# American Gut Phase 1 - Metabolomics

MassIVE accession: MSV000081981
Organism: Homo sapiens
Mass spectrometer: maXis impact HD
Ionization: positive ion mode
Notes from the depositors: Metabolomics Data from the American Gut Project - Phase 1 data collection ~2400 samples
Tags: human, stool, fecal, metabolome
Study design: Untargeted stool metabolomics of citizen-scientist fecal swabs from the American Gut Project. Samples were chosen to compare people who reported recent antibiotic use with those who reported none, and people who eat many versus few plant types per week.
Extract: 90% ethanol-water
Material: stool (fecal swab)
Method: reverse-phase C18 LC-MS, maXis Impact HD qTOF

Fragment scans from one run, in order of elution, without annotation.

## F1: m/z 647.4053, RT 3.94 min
m/z 647.407 i 27, m/z 630.380 i 7, m/z 629.374 i 12, m/z 611.359 i 13, m/z 435.263 i 4, m/z 348.212 i 4, m/z 347.203 i 7, m/z 303.180 i 15, m/z 285.163 i 4, m/z 259.155 i 17, m/z 241.142 i 3, m/z 216.129 i 10, m/z 215.128 i 100, m/z 197.115 i 6, m/z 177.112 i 5, m/z 133.083 i 14, m/z 125.095 i 5, m/z 89.060 i 17

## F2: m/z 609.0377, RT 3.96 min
m/z 607.315 i 12, m/z 303.169 i 37, m/z 301.161 i 12, m/z 287.141 i 13, m/z 261.137 i 7, m/z 243.102 i 7, m/z 239.147 i 9, m/z 221.135 i 21, m/z 181.104 i 21, m/z 180.101 i 100, m/z 177.112 i 57, m/z 164.071 i 10, m/z 144.078 i 11, m/z 134.088 i 9, m/z 133.086 i 48, m/z 131.069 i 10, m/z 124.075 i 9, m/z 89.059 i 43

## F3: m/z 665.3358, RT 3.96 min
m/z 665.339 i 100, m/z 663.402 i 6, m/z 663.353 i 6, m/z 662.387 i 10, m/z 648.365 i 6, m/z 607.337 i 14, m/z 349.162 i 6, m/z 348.119 i 6, m/z 345.151 i 7, m/z 304.184 i 7, m/z 303.171 i 13, m/z 295.678 i 6, m/z 215.117 i 6, m/z 186.121 i 17, m/z 185.120 i 9, m/z 133.083 i 9, m/z 113.054 i 5, m/z 89.060 i 10

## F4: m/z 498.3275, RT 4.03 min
m/z 498.326 i 20, m/z 496.305 i 7, m/z 483.319 i 5, m/z 463.288 i 10, m/z 320.120 i 5, m/z 229.140 i 4, m/z 221.135 i 4, m/z 200.136 i 22, m/z 199.132 i 100, m/z 195.119 i 5, m/z 195.098 i 6, m/z 177.108 i 5, m/z 162.112 i 4, m/z 155.101 i 8, m/z 133.086 i 11, m/z 124.082 i 6, m/z 89.058 i 13, m/z 87.044 i 6

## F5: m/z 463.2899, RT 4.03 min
m/z 463.285 i 7, m/z 460.259 i 14, m/z 446.254 i 6, m/z 355.121 i 6, m/z 313.216 i 5, m/z 243.161 i 8, m/z 230.145 i 6, m/z 201.139 i 8, m/z 200.138 i 23, m/z 199.133 i 100, m/z 198.984 i 5, m/z 155.109 i 5, m/z 137.091 i 5, m/z 133.087 i 5, m/z 125.089 i 6, m/z 123.074 i 6, m/z 109.101 i 6, m/z 83.084 i 5

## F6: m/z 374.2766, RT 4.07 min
m/z 374.275 i 17, m/z 357.266 i 4, m/z 356.265 i 30, m/z 355.262 i 100, m/z 337.252 i 3, m/z 261.183 i 5, m/z 247.169 i 4, m/z 245.152 i 4, m/z 227.178 i 4, m/z 213.163 i 9, m/z 199.147 i 6, m/z 185.132 i 4, m/z 173.131 i 4, m/z 171.116 i 3, m/z 159.116 i 5, m/z 157.101 i 3, m/z 145.100 i 4, m/z 133.100 i 4

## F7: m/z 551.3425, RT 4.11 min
m/z 549.399 i 5, m/z 549.330 i 7, m/z 549.290 i 5, m/z 548.310 i 29, m/z 511.211 i 4, m/z 424.260 i 4, m/z 301.193 i 6, m/z 300.179 i 12, m/z 299.172 i 4, m/z 276.157 i 4, m/z 243.158 i 8, m/z 221.147 i 4, m/z 200.138 i 17, m/z 199.131 i 100, m/z 183.109 i 3, m/z 177.112 i 4, m/z 133.083 i 9, m/z 89.060 i 7

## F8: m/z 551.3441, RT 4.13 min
m/z 549.343 i 16, m/z 548.305 i 9, m/z 527.213 i 3, m/z 476.120 i 3, m/z 447.243 i 5, m/z 424.264 i 4, m/z 301.176 i 3, m/z 300.179 i 29, m/z 299.170 i 12, m/z 243.155 i 7, m/z 225.147 i 5, m/z 200.137 i 11, m/z 199.131 i 100, m/z 177.113 i 5, m/z 133.087 i 3, m/z 89.060 i 5

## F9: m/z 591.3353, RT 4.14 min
m/z 591.333 i 100, m/z 589.300 i 26, m/z 467.232 i 6, m/z 466.236 i 13, m/z 465.222 i 15, m/z 464.218 i 12, m/z 406.215 i 4, m/z 347.196 i 4, m/z 346.190 i 8, m/z 344.170 i 3, m/z 333.183 i 5, m/z 300.146 i 2, m/z 299.137 i 8, m/z 199.133 i 16, m/z 177.112 i 5, m/z 133.085 i 9, m/z 124.082 i 3, m/z 89.061 i 4

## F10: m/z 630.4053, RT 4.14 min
m/z 630.400 i 28, m/z 596.367 i 5, m/z 595.370 i 7, m/z 375.227 i 3, m/z 221.138 i 4, m/z 200.135 i 8, m/z 199.133 i 100, m/z 177.110 i 4, m/z 144.075 i 4, m/z 133.091 i 7, m/z 124.080 i 5, m/z 89.058 i 11

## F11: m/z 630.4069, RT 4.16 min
m/z 630.409 i 52, m/z 614.380 i 3, m/z 596.359 i 5, m/z 595.372 i 15, m/z 463.241 i 4, m/z 334.155 i 3, m/z 331.221 i 6, m/z 324.663 i 3, m/z 276.158 i 4, m/z 200.134 i 22, m/z 199.132 i 100, m/z 177.108 i 4, m/z 166.089 i 6, m/z 146.098 i 4, m/z 133.084 i 13, m/z 131.084 i 4, m/z 124.078 i 3, m/z 89.060 i 12

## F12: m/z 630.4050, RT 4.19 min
m/z 630.410 i 43, m/z 628.355 i 4, m/z 627.250 i 4, m/z 596.372 i 5, m/z 595.373 i 17, m/z 381.147 i 4, m/z 367.711 i 4, m/z 221.144 i 4, m/z 215.120 i 6, m/z 201.141 i 4, m/z 200.134 i 13, m/z 199.132 i 100, m/z 199.092 i 5, m/z 177.109 i 7, m/z 155.104 i 4, m/z 133.084 i 15, m/z 124.076 i 4, m/z 89.059 i 13

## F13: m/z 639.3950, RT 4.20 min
m/z 637.356 i 12, m/z 637.303 i 6, m/z 636.363 i 51, m/z 635.356 i 8, m/z 331.213 i 8, m/z 302.151 i 5, m/z 243.162 i 11, m/z 200.135 i 6, m/z 199.131 i 100, m/z 183.136 i 13, m/z 177.113 i 15, m/z 175.100 i 6, m/z 159.100 i 6, m/z 146.092 i 7, m/z 137.102 i 4, m/z 133.084 i 5, m/z 126.098 i 6, m/z 89.063 i 6

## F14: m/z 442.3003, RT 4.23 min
m/z 442.297 i 14, m/z 440.281 i 5, m/z 425.274 i 34, m/z 374.724 i 4, m/z 365.240 i 3, m/z 352.115 i 4, m/z 287.090 i 3, m/z 269.032 i 4, m/z 265.117 i 4, m/z 223.931 i 4, m/z 177.096 i 4, m/z 159.113 i 5, m/z 151.074 i 3, m/z 146.090 i 4, m/z 144.112 i 11, m/z 143.106 i 100, m/z 129.072 i 5, m/z 107.071 i 3

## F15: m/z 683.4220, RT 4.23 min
m/z 683.427 i 7, m/z 681.393 i 14, m/z 680.385 i 35, m/z 383.207 i 4, m/z 331.208 i 4, m/z 287.187 i 4, m/z 269.177 i 4, m/z 266.103 i 5, m/z 244.161 i 4, m/z 243.155 i 8, m/z 225.146 i 5, m/z 200.133 i 15, m/z 199.132 i 100, m/z 177.113 i 4, m/z 155.102 i 7, m/z 133.085 i 4, m/z 89.061 i 5, m/z 87.046 i 4

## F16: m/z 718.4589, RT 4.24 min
m/z 718.462 i 51, m/z 716.444 i 8, m/z 683.419 i 5, m/z 675.320 i 6, m/z 600.327 i 5, m/z 551.313 i 4, m/z 463.269 i 4, m/z 427.180 i 5, m/z 419.093 i 4, m/z 397.257 i 4, m/z 397.216 i 5, m/z 377.178 i 5, m/z 251.084 i 4, m/z 235.153 i 5, m/z 200.136 i 24, m/z 199.132 i 100, m/z 133.088 i 10, m/z 89.060 i 6

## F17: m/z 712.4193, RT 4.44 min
m/z 712.418 i 100, m/z 709.317 i 7, m/z 706.917 i 7, m/z 688.384 i 5, m/z 627.405 i 5, m/z 615.328 i 8, m/z 601.555 i 6, m/z 591.287 i 6, m/z 529.230 i 7, m/z 515.978 i 8, m/z 429.136 i 5, m/z 385.087 i 5, m/z 367.053 i 6, m/z 189.075 i 6, m/z 144.938 i 5, m/z 133.085 i 15, m/z 97.064 i 5, m/z 89.057 i 6

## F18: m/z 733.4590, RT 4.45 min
m/z 733.469 i 15, m/z 731.363 i 12, m/z 731.061 i 9, m/z 639.903 i 9, m/z 582.279 i 9, m/z 570.133 i 9, m/z 464.207 i 12, m/z 397.271 i 10, m/z 361.094 i 9, m/z 289.194 i 8, m/z 275.189 i 11, m/z 213.148 i 27, m/z 211.130 i 10, m/z 185.132 i 11, m/z 177.109 i 13, m/z 143.106 i 100, m/z 133.099 i 8, m/z 89.061 i 23

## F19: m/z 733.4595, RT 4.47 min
m/z 733.463 i 10, m/z 731.456 i 11, m/z 731.368 i 9, m/z 642.164 i 15, m/z 528.157 i 11, m/z 417.044 i 8, m/z 373.081 i 9, m/z 357.288 i 9, m/z 336.998 i 9, m/z 299.138 i 11, m/z 213.143 i 11, m/z 187.111 i 11, m/z 183.138 i 12, m/z 177.110 i 14, m/z 143.106 i 100, m/z 133.086 i 11, m/z 89.058 i 19, m/z 80.054 i 9

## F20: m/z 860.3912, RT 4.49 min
m/z 860.386 i 100, m/z 857.522 i 14, m/z 843.361 i 19, m/z 724.321 i 14, m/z 677.734 i 14, m/z 518.178 i 15, m/z 463.265 i 14, m/z 430.117 i 30, m/z 429.116 i 62, m/z 386.096 i 27, m/z 385.089 i 51, m/z 366.123 i 14, m/z 357.275 i 21, m/z 331.244 i 18, m/z 265.161 i 24, m/z 213.120 i 15, m/z 193.048 i 19, m/z 89.058 i 27

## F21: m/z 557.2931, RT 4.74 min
m/z 557.293 i 100, m/z 555.276 i 6, m/z 554.343 i 5, m/z 554.316 i 5, m/z 537.358 i 8, m/z 536.328 i 5, m/z 533.261 i 5, m/z 519.358 i 6, m/z 501.327 i 6, m/z 414.249 i 5, m/z 375.189 i 5, m/z 339.182 i 5, m/z 327.120 i 5, m/z 179.109 i 4, m/z 166.089 i 5, m/z 142.024 i 4, m/z 89.060 i 8, m/z 81.071 i 4

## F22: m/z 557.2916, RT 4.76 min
m/z 557.292 i 100, m/z 555.251 i 14, m/z 542.321 i 7, m/z 529.709 i 6, m/z 523.310 i 8, m/z 513.225 i 6, m/z 495.282 i 6, m/z 449.244 i 6, m/z 384.174 i 7, m/z 339.276 i 7, m/z 319.241 i 7, m/z 319.189 i 6, m/z 254.137 i 6, m/z 213.135 i 6, m/z 185.145 i 8, m/z 171.144 i 7, m/z 135.113 i 11, m/z 133.082 i 12

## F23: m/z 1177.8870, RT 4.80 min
m/z 786.601 i 3, m/z 785.594 i 7, m/z 768.581 i 3, m/z 767.587 i 5, m/z 750.583 i 3, m/z 749.573 i 6, m/z 376.291 i 4, m/z 375.289 i 13, m/z 359.283 i 4, m/z 358.282 i 24, m/z 357.278 i 100, m/z 339.267 i 4, m/z 201.163 i 3, m/z 195.137 i 3

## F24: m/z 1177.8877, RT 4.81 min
m/z 786.611 i 6, m/z 785.595 i 14, m/z 768.584 i 8, m/z 767.582 i 13, m/z 750.564 i 5, m/z 749.578 i 13, m/z 376.287 i 6, m/z 375.287 i 16, m/z 358.279 i 20, m/z 357.279 i 100, m/z 339.270 i 7, m/z 321.254 i 4, m/z 276.203 i 4, m/z 243.210 i 4, m/z 215.183 i 4

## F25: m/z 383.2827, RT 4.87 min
m/z 366.255 i 4, m/z 365.251 i 10, m/z 172.141 i 10, m/z 171.137 i 100

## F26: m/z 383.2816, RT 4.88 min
m/z 366.259 i 4, m/z 365.252 i 10, m/z 172.141 i 12, m/z 171.137 i 100

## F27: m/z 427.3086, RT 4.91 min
m/z 410.282 i 4, m/z 409.278 i 14, m/z 172.141 i 12, m/z 171.137 i 100

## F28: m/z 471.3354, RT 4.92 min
m/z 454.309 i 5, m/z 453.306 i 15, m/z 172.141 i 12, m/z 171.137 i 100

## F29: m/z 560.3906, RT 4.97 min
m/z 558.385 i 37, m/z 542.363 i 5, m/z 541.357 i 18, m/z 172.140 i 12, m/z 171.137 i 100, m/z 133.085 i 5, m/z 89.060 i 5

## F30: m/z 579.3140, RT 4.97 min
m/z 579.314 i 100, m/z 577.322 i 27, m/z 577.262 i 4, m/z 551.520 i 2, m/z 513.206 i 2, m/z 484.290 i 2, m/z 483.306 i 2, m/z 409.178 i 3, m/z 401.287 i 5, m/z 401.236 i 2, m/z 343.141 i 3, m/z 339.266 i 2, m/z 312.170 i 7, m/z 305.154 i 2, m/z 285.022 i 2, m/z 205.094 i 3, m/z 171.137 i 15, m/z 164.106 i 2
